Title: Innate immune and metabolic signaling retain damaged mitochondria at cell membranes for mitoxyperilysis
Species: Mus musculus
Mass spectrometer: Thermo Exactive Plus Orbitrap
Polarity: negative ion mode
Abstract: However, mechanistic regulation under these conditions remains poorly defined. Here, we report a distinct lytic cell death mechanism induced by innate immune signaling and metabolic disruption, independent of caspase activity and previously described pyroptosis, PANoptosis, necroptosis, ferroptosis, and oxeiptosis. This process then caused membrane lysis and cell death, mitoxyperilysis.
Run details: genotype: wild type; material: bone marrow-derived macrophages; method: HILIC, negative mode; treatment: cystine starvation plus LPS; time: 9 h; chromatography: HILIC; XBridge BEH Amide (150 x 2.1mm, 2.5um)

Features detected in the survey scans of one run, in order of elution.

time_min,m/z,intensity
18.39,746.0121,3.3e5
18.39,652.0249,3.1e5
18.39,82.0030,3.1e5
18.39,734.0288,2.9e5
18.39,140.9728,2.8e5
18.39,88.0402,2.8e5
18.39,447.9671,2.3e5
18.39,488.0167,1.7e5
18.39,421.0424,1.5e5
18.39,724.5339,7.0e4
18.39,386.8262,6.8e4
18.39,93.4757,5.1e4
18.43,314.0132,7.9e5
18.43,210.0284,4.8e5
18.43,500.0009,4.6e5
18.43,396.0162,4.6e5
18.43,161.0567,4.5e5
18.43,582.0047,4.4e5
18.43,243.0594,4.1e5
18.43,335.9954,2.9e5
18.43,828.0160,2.8e5
18.43,423.1114,2.7e5
18.43,225.0268,8.0e4
18.43,505.7679,6.4e4
18.47,225.0991,5.1e5
18.47,260.0885,2.7e5
18.47,272.1724,2.6e5
18.47,857.0011,2.4e5
18.47,839.0503,2.3e5
18.47,307.1020,1.5e5
18.47,140.0100,1.0e5
18.47,103.9567,6.8e4
18.51,112.0516,1.8e5
18.51,647.0514,1.5e5
18.51,263.0123,4.6e4
18.55,692.9755,4.5e5
18.55,609.9957,4.4e5
18.55,281.9817,2.7e5
18.55,147.9464,2.3e5
18.55,141.0620,2.2e5
